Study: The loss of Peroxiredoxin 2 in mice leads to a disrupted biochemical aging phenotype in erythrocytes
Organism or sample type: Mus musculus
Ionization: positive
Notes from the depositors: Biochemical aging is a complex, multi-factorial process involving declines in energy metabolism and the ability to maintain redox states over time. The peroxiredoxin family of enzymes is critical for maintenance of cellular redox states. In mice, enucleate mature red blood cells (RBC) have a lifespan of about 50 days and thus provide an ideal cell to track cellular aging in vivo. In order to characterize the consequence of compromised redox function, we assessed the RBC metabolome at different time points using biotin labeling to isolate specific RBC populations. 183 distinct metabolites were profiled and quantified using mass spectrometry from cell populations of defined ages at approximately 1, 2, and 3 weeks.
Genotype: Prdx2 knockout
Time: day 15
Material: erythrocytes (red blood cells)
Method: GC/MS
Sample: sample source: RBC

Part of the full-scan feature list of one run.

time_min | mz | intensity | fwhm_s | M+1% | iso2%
17.74 | 339.5 | 6.1e4 | 1 | - | -
17.75 | 268.1 | 7.0e4 | 4 | - | -
17.75 | 416.9 | 6.3e4 | 1 | - | -
17.75 | 146.2 | 6.1e4 | 1 | - | -
17.76 | 78.0 | 6.6e4 | 2 | - | -
17.76 | 103.0 | 6.5e4 | 2 | - | -
17.76 | 430.2 | 8.3e4 | 6 | - | -
17.77 | 340.0 | 6.1e4 | 1 | - | -
17.77 | 339.4 | 8.8e4 | 1 | - | -
17.77 | 431.1 | 8.6e4 | 1 | - | -
17.78 | 323.3 | 6.8e4 | 2 | - | -
17.78 | 223.1 | 6.4e4 | 1 | - | -
17.79 | 343.1 | 1.2e5 | 16 | - | -
17.79 | 356.1 | 6.4e4 | 3 | - | -
17.79 | 265.9 | 5.8e4 | 1 | - | -
17.79 | 327.4 | 6.3e4 | 3 | - | -
17.80 | 280.0 | 1.0e5 | 2 | - | -
17.80 | 117.2 | 6.6e4 | 2 | - | -
17.80 | 329.0 | 6.5e4 | 1 | - | -
17.81 | 96.7 | 8.8e4 | 4 | - | -
17.81 | 95.8 | 1.8e5 | 2 | - | -
17.81 | 401.1 | 6.9e4 | 3 | - | -
17.82 | 265.2 | 1.2e5 | 2 | - | -
17.82 | 72.0 | 1.2e5 | 4 | - | -
17.82 | 268.4 | 6.3e4 | 1 | - | -
17.82 | 129.2 | 5.8e4 | 3 | - | -
17.83 | 132.7 | 1.7e5 | 3 | - | -
17.83 | 205.2 | 1.4e5 | 8 | - | -
17.83 | 175.9 | 7.3e4 | 2 | - | -
17.84 | 148.5 | 8.7e4 | 2 | - | -
17.84 | 204.4 | 6.7e4 | 3 | - | -
17.84 | 340.1 | 6.0e4 | 2 | - | -
17.84 | 146.2 | 9.4e4 | 2 | - | -
17.84 | 357.2 | 7.0e4 | 2 | - | -
17.84 | 55.0 | 6.3e4 | 3 | - | -
17.85 | 326.1 | 8.6e4 | 5 | - | -
17.85 | 177.2 | 6.6e4 | 2 | - | -
17.85 | 311.4 | 6.1e4 | 1 | - | -
17.85 | 280.5 | 2.0e5 | 7 | - | -
17.85 | 204.8 | 1.0e5 | 3 | - | -
17.86 | 145.1 | 6.1e4 | 3 | - | -
17.86 | 253.2 | 5.9e4 | 2 | - | -
17.86 | 135.1 | 9.3e4 | 4 | - | -
17.86 | 163.0 | 7.6e4 | 2 | - | -
17.87 | 342.1 | 1.7e5 | 8 | - | -
17.87 | 103.0 | 6.6e4 | 3 | - | -
17.88 | 264.9 | 1.2e5 | 3 | - | -
17.88 | 194.1 | 5.8e4 | 2 | - | -
17.88 | 190.3 | 9.5e4 | 1 | - | -
17.88 | 117.1 | 8.7e4 | 2 | - | -
17.88 | 203.1 | 7.3e4 | 2 | - | -
17.88 | 269.2 | 6.1e4 | 1 | - | -
17.89 | 146.7 | 2.1e5 | 2 | - | -
17.89 | 401.1 | 6.6e4 | 2 | - | -
17.90 | 429.2 | 1.8e5 | 6 | - | -
17.90 | 95.4 | 7.8e4 | 1 | - | -
17.90 | 219.6 | 7.2e4 | 2 | - | -
17.91 | 248.8 | 6.5e4 | 2 | - | -
17.91 | 324.1 | 5.9e4 | 4 | - | -
17.92 | 131.0 | 5.9e4 | 4 | - | -
17.92 | 204.0 | 1.1e5 | 1 | - | -
17.93 | 429.0 | 1.2e5 | 3 | - | -
17.93 | 266.2 | 7.5e4 | 10 | - | -
17.93 | 223.2 | 6.0e4 | 2 | - | -
17.93 | 284.2 | 5.9e4 | 4 | - | -
17.93 | 279.6 | 5.9e4 | 2 | - | -
17.94 | 66.2 | 7.4e4 | 1 | - | -
17.94 | 179.1 | 6.8e4 | 1 | - | -
17.94 | 134.1 | 6.1e4 | 3 | - | -
17.95 | 415.1 | 1.2e5 | 2 | - | -
17.95 | 202.7 | 5.8e4 | 2 | - | -
17.96 | 146.4 | 1.6e5 | 2 | - | -
17.96 | 204.4 | 1.0e5 | 2 | - | -
17.96 | 55.0 | 7.1e4 | 4 | - | -
17.96 | 71.3 | 5.9e4 | 2 | - | -
17.96 | 340.2 | 9.0e4 | 2 | - | -
17.97 | 249.2 | 9.5e4 | 3 | - | -
17.97 | 131.2 | 8.8e4 | 2 | - | -
17.97 | 190.3 | 9.9e4 | 5 | - | -
17.98 | 356.2 | 6.8e4 | 2 | - | -
17.98 | 326.2 | 9.8e4 | 2 | - | -
17.99 | 253.2 | 7.4e4 | 1 | - | -
17.99 | 81.1 | 5.9e4 | 2 | - | -
17.99 | 399.1 | 5.9e4 | 2 | - | -
17.99 | 251.1 | 8.5e4 | 4 | - | -
17.99 | 357.2 | 5.8e4 | 2 | - | -
18.00 | 205.0 | 1.8e5 | 1 | - | -
18.00 | 428.7 | 5.7e4 | 1 | - | -
18.00 | 189.2 | 6.4e4 | 1 | - | -
18.01 | 179.1 | 6.0e4 | 2 | - | -
18.01 | 95.4 | 6.9e4 | 2 | - | -
18.01 | 220.7 | 6.8e4 | 2 | - | -
18.02 | 265.6 | 6.6e4 | 1 | - | -
18.02 | 178.1 | 6.1e4 | 1 | - | -
18.03 | 430.1 | 8.7e4 | 2 | - | -
18.04 | 205.4 | 1.4e5 | 4 | - | -
18.04 | 266.1 | 1.1e5 | 1 | - | -
18.04 | 133.1 | 2.4e5 | 14 | - | -
18.04 | 343.1 | 1.1e5 | 1 | - | -
18.05 | 195.0 | 7.2e4 | 1 | - | -
